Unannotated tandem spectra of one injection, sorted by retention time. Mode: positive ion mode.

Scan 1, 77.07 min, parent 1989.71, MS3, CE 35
mz, Rel. Int.
1855.9343, 33
1878.8408, 47
1931.6907, 33
1935.5854, 40
1949.1282, 26
1950.8982, 60
1952.6733, 33
1955.4714, 29
1960.3647, 31
1966.6921, 100
1978.8669, 63
1980.1492, 55
1981.2996, 27
1987.7773, 38

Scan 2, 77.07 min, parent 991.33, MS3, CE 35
mz, Rel. Int.
705.8013, 19
719.7908, 14
766.6001, 17
787.6586, 47
842.2139, 17
846.4778, 36
855.1071, 63
884.3682, 16
900.8461, 13
909.7963, 29
923.7708, 100
924.5464, 13
951.6443, 35
973.4857, 25

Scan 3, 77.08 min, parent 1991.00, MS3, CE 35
mz, Rel. Int.
1854.7461, 9
1879.3611, 15
1898.4080, 12
1919.4578, 9
1933.0422, 16
1946.2620, 7
1947.6265, 25
1948.6208, 22
1955.8120, 9
1964.3711, 7
1971.3340, 35
1972.9993, 40
1983.6416, 57
1988.4055, 100

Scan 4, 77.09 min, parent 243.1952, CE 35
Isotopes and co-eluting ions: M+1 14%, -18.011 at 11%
mz, Rel. Int.
127.0350, 3
189.1597, 14
207.1833, 100
224.9938, 99

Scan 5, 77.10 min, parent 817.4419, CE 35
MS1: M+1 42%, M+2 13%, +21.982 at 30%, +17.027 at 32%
mz, Rel. Int.
371.2443, 12
397.2248, 15
481.5731, 36
552.3995, 14
593.5063, 12
604.9418, 17
658.8949, 31
663.0057, 13
729.6083, 14
780.9333, 14
786.6524, 19
798.8875, 17
799.4965, 100
800.1863, 29

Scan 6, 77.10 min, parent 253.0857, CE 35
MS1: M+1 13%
mz, Rel. Int.
128.9913, 7
136.9931, 7
140.9378, 11
151.0499, 100
183.0721, 4
195.1713, 9
197.1194, 7
206.2393, 4
207.1495, 4
210.9783, 7
217.2553, 8
225.0938, 23
235.0718, 71
238.0991, 15

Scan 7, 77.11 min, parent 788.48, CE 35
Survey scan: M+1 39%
mz, Rel. Int.
269.2322, 10
353.0898, 2
403.1313, 4
489.0475, 2
491.2673, 3
623.3953, 3
667.2732, 4
683.2179, 7
727.2227, 2
740.5359, 5
771.3404, 100

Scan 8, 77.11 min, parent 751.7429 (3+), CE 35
mz, Rel. Int.
649.9703, 19
991.0421, 74
1903.4832, 15
1917.2205, 19
1951.8777, 24
1957.9861, 14
1962.0421, 18
1971.1166, 100
1976.1835, 41
1988.3451, 22
1989.4454, 57
1990.7606, 49
1996.4430, 35
1998.5746, 17

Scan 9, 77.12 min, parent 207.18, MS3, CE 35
mz, Rel. Int.
66.8584, 2
107.1737, 2
109.2124, 2
118.9790, 3
121.1108, 2
133.0260, 6
146.9474, 4
151.1735, 2
161.0045, 4
163.1180, 3
189.1390, 100

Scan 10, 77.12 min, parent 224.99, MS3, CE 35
mz, Rel. Int.
123.1042, 4
125.0519, 4
133.0762, 3
141.1018, 3
154.7694, 3
164.9281, 4
168.9611, 4
183.2324, 8
189.1668, 35
205.0312, 5
207.0845, 100
215.1732, 7
217.1351, 4

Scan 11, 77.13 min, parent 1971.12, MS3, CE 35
mz, Rel. Int.
1834.0413, 13
1849.8647, 16
1899.1511, 37
1925.9451, 19
1933.3994, 100
1935.4001, 20
1941.4431, 16
1944.1699, 22
1947.1121, 39
1949.3103, 18
1955.5457, 29
1960.9324, 72
1964.8640, 16
1966.3889, 24

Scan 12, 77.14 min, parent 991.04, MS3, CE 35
mz, Rel. Int.
481.4479, 39
605.2026, 35
660.3706, 18
661.1354, 18
737.3778, 27
787.4088, 40
788.1948, 22
823.5529, 17
832.6780, 21
838.6154, 35
855.0304, 100
923.5284, 51
951.7269, 18
973.0203, 80

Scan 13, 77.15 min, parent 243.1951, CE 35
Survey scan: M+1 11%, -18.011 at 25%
mz, Rel. Int.
126.9407, 3
169.0831, 2
189.1604, 14
207.2148, 91
225.1166, 100

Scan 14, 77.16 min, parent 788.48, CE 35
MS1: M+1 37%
mz, Rel. Int.
311.1046, 3
313.0841, 3
441.2253, 2
445.0510, 3
447.0727, 2
463.4793, 2
491.4746, 3
507.2094, 4
577.4007, 6
667.4658, 3
695.7454, 2
765.5148, 3
770.1791, 3
771.2538, 100

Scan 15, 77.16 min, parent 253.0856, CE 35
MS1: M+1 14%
mz, Rel. Int.
98.9053, 9
105.9628, 10
128.8459, 13
145.8503, 7
150.9114, 100
179.2130, 18
183.9469, 7
185.1096, 9
189.9312, 10
195.1512, 9
217.1338, 7
224.1510, 8
235.0679, 44
238.0574, 28

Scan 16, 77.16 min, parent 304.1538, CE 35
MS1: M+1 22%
mz, Rel. Int.
258.1274, 100

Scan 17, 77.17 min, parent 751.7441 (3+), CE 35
mz, Rel. Int.
649.9805, 12
661.4442, 7
923.5039, 14
924.5544, 10
991.0198, 100
991.7492, 91
1093.1545, 8
1968.6989, 9
1969.3005, 7
1975.2385, 8
1984.4705, 9
1990.6471, 10
1996.7328, 21
1999.8490, 33

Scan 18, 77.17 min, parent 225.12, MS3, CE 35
mz, Rel. Int.
114.9626, 5
189.2100, 20
197.3455, 8
207.2144, 100

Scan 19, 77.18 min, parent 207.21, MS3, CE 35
mz, Rel. Int.
84.8708, 4
120.8536, 4
122.9848, 3
132.9775, 4
135.1300, 3
161.1793, 2
189.1576, 100

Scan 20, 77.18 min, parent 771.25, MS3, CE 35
mz, Rel. Int.
266.8826, 100
629.4683, 76
649.4542, 60

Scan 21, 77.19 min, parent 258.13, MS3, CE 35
mz, Rel. Int.
190.0026, 100
202.0016, 3
212.1915, 4
240.1397, 14

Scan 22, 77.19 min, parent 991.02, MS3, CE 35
mz, Rel. Int.
576.1158, 54
648.9487, 41
748.0106, 30
766.5205, 39
787.4308, 62
788.2291, 31
836.9663, 26
847.1825, 38
855.0464, 76
855.9938, 36
861.6544, 36
884.5101, 50
924.0387, 100
951.6479, 25

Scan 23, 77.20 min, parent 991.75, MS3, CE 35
mz, Rel. Int.
649.3215, 55
668.4583, 13
706.4182, 16
731.1212, 16
766.6747, 9
779.6428, 22
787.6993, 27
789.5398, 8
814.0623, 14
855.2833, 100
884.3331, 29
909.4922, 14
923.7961, 74
952.2129, 14

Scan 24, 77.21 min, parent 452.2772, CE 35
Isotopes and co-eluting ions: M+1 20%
mz, Rel. Int.
153.1700, 2
311.3188, 71
381.7898, 3
391.1303, 7
433.6509, 12
434.3388, 100

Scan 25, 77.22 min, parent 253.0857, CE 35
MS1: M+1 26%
mz, Rel. Int.
106.8676, 4
151.0260, 100
160.9325, 3
184.8506, 3
192.1048, 8
197.0748, 4
211.0739, 9
225.1030, 6
235.1421, 45
238.1027, 24
238.8729, 3
251.1392, 3

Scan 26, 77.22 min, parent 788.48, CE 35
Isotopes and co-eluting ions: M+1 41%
mz, Rel. Int.
268.9820, 8
308.7350, 3
429.4359, 5
441.2593, 5
445.2179, 3
507.2827, 4
521.4045, 5
535.4201, 5
551.4474, 7
577.4243, 6
667.3133, 5
683.1526, 4
734.2775, 4
771.3489, 100

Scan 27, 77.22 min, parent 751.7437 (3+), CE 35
mz, Rel. Int.
923.9097, 26
990.9756, 98
991.6240, 100
992.2459, 17
1834.5687, 25
1879.4384, 17
1964.8264, 38
1970.8802, 16
1971.5750, 16
1983.2369, 21
1988.4280, 18
1990.8391, 33
1992.6296, 37
1997.8793, 16

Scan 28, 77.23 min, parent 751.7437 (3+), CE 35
mz, Rel. Int.
1896.1775, 10
1911.0857, 8
1912.6498, 24
1942.5294, 12
1944.6859, 18
1952.1561, 15
1958.3191, 22
1960.3538, 100
1980.0475, 52
1984.7273, 19
1990.3331, 9
1993.8480, 35
1995.3119, 17
1996.9261, 41

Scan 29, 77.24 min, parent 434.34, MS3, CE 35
mz, Rel. Int.
182.0346, 4
221.3074, 6
222.1271, 7
225.5060, 6
237.2749, 38
248.0188, 6
251.3707, 14
280.3824, 5
294.1749, 5
307.3288, 4
310.9969, 8
391.2119, 100
396.5823, 4
416.4278, 18

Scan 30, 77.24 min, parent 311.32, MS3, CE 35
mz, Rel. Int.
92.9621, 72
95.0782, 16
110.7055, 64
120.8112, 100
137.0208, 31
149.2047, 19
153.1116, 25
167.0936, 13
219.3661, 50
237.3105, 65

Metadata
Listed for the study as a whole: food metagenome, blank sample
MS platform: LTQ-FT (Thermo Fisher Scientific)
Run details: organism: food metagenome; food: Cheese (Parmesan)
Dataset: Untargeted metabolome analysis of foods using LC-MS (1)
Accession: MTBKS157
